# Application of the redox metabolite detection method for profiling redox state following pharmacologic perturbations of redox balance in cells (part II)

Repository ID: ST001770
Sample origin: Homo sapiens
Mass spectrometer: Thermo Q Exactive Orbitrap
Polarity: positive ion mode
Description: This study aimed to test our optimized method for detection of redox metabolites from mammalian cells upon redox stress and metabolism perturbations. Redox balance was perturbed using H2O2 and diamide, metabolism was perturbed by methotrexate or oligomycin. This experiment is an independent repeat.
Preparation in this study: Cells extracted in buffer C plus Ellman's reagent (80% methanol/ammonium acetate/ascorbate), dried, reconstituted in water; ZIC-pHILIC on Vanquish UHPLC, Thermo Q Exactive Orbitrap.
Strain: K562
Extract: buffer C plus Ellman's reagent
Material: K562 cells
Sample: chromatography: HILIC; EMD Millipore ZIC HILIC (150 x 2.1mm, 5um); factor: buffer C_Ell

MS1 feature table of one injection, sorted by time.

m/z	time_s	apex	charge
127.076	445	1.2e5	-
195.074	445	1.1e5	-
261.054	445	9.9e4	-
244.165	445	9.2e4	-
286.103	445	9.0e4	-
107.049	445	8.9e4	-
198.128	445	8.4e4	-
451.302	445	7.8e4	-
440.053	445	7.5e4	-
226.025	445	6.8e4	-
226.045	447	9.3e5	-
250.051	447	8.3e5	1
174.085	447	7.2e5	-
263.076	447	6.7e5	-
182.073	447	4.1e5	-
277.089	447	4.1e5	-
175.058	447	2.7e5	-
340.059	447	2.3e5	-
118.065	447	2.0e5	-
91.054	447	1.8e5	-
245.065	447	1.7e5	-
170.085	447	1.7e5	-
130.067	447	1.5e5	-
220.037	447	1.3e5	-
444.149	447	1.3e5	-
215.064	447	1.2e5	-
217.082	447	1.2e5	-
429.100	447	1.1e5	-
537.166	447	9.4e4	-
134.081	447	8.6e4	-
241.079	447	8.1e4	-
353.120	447	6.8e4	-
170.117	447	6.5e4	-
87.092	447	5.2e4	-
172.133	447	5.2e4	-
308.133	448	1.8e5	-
273.108	449	1.6e5	-
172.096	449	1.4e5	-
150.076	449	1.1e5	-
128.071	449	9.0e4	-
212.106	449	8.5e4	-
233.046	449	7.3e4	-
142.086	449	7.3e4	-
238.180	449	6.8e4	-
200.184	449	5.8e4	-
90.091	449	5.7e4	-
145.170	449	5.5e4	-
211.069	452	7.6e4	-
341.182	452	6.2e4	-
261.242	452	5.9e4	-
172.060	452	5.3e4	-
582.271	452	5.0e4	-
260.196	454	1.0e5	-
133.061	454	7.8e4	-
150.998	454	6.5e4	-
222.097	454	6.5e4	-
132.065	454	5.3e4	-
189.087	456	4.0e5	-
235.128	456	1.5e5	-
161.092	456	1.4e5	-
428.275	456	1.3e5	-
464.373	456	1.1e5	-
252.095	456	1.0e5	-
446.069	456	1.0e5	-
610.182	456	9.9e4	-
146.092	456	9.5e4	-
285.091	456	9.5e4	-
488.358	456	9.0e4	-
144.065	456	7.9e4	-
115.050	456	6.7e4	-
734.567	456	6.5e4	-
149.100	456	6.0e4	-
149.117	456	6.0e4	-
250.188	456	5.5e4	-
285.200	458	1.1e5	-
251.185	458	9.6e4	-
213.160	458	5.0e4	-
162.119	460	6.3e5	-
233.063	460	3.9e5	-
276.144	460	3.3e5	-
123.040	460	1.9e5	-
153.041	460	1.3e5	-
224.058	460	1.2e5	-
304.248	460	7.8e4	-
185.165	460	7.8e4	-
163.110	463	4.7e5	-
170.096	463	4.1e5	-
417.209	463	1.9e5	-
431.384	463	1.7e5	-
146.124	463	1.4e5	-
128.953	463	1.3e5	-
285.082	463	1.2e5	-
230.113	463	1.2e5	-
620.435	463	9.3e4	-
102.091	463	8.6e4	-
147.115	463	8.6e4	-
450.023	463	8.0e4	-
367.005	463	7.7e4	-
358.233	463	6.6e4	-
227.102	463	6.1e4	-
161.832	463	5.8e4	-
284.205	463	5.5e4	-
162.106	465	9.2e5	-
236.014	465	4.0e5	-
162.122	465	3.6e5	-
162.058	465	1.8e5	-
372.065	465	1.5e5	-
162.124	465	1.5e5	-
374.062	465	1.5e5	-
307.064	465	1.4e5	-
225.098	465	1.1e5	-
283.001	465	8.4e4	-
222.043	465	7.8e4	-
255.008	465	7.0e4	-
74.060	465	6.7e4	-
332.999	465	6.7e4	-
371.113	467	1.5e5	-
163.042	467	1.2e5	-
126.103	467	1.1e5	-
201.087	467	8.8e4	-
169.133	467	7.9e4	-
282.221	467	6.6e4	-
230.186	469	2.8e5	-
251.075	469	1.2e5	-
596.217	469	9.9e4	-
227.175	469	6.9e4	-
277.089	471	8.0e5	1
832.113	471	2.4e5	-
274.187	471	1.9e5	-
392.192	471	1.8e5	-
129.066	471	1.8e5	-
213.063	471	1.8e5	-
221.113	471	1.6e5	-
192.087	471	1.3e5	-
407.111	471	1.1e5	-
172.152	471	9.4e4	-
854.093	471	9.4e4	-
399.080	471	9.3e4	-
416.554	471	8.2e4	-
782.566	471	8.0e4	-
590.124	471	8.0e4	-
300.202	471	7.6e4	-
172.170	471	7.5e4	-
212.084	471	7.2e4	-
176.105	471	7.2e4	-
624.171	471	7.0e4	-
140.082	471	6.7e4	-
156.102	473	8.3e5	1
147.022	473	6.2e5	-
391.101	473	5.2e5	1
261.121	473	3.8e5	-
193.095	473	2.9e5	-
220.071	473	2.6e5	-
405.570	473	2.0e5	-
386.146	473	1.9e5	-
112.076	473	1.8e5	-
316.188	473	1.7e5	-
414.140	473	1.6e5	-
413.083	473	1.3e5	-
390.105	473	1.2e5	-
226.025	473	1.0e5	-
222.097	473	8.1e4	-
488.358	473	7.5e4	-
129.102	473	7.0e4	-
186.076	473	6.3e4	-
451.303	473	6.3e4	-
230.006	473	5.7e4	-
353.120	473	5.6e4	-
225.196	473	5.5e4	-
170.085	473	5.5e4	-
145.050	476	7.3e5	-
198.097	476	7.2e5	-
241.129	476	5.2e5	-
85.028	476	4.6e5	-
127.039	476	3.9e5	-
219.026	476	3.7e5	-
249.108	476	3.2e5	-
163.060	476	1.8e5	-
114.066	476	1.3e5	-
143.082	476	1.2e5	-
281.029	476	1.1e5	-
97.028	476	1.0e5	-
159.149	476	9.8e4	-
414.177	476	9.5e4	-
256.081	476	9.0e4	-
304.248	476	7.6e4	-
171.089	476	7.4e4	-
158.165	476	7.0e4	-
86.096	476	6.8e4	-
172.133	476	6.4e4	-
191.066	476	6.4e4	-
146.165	476	5.7e4	-
248.017	476	5.4e4	-
314.084	478	6.7e5	1
376.026	478	4.5e5	-
130.086	478	2.3e5	-
389.214	478	1.4e5	-
233.046	478	9.5e4	-
105.074	478	9.0e4	-
195.038	478	7.9e4	-
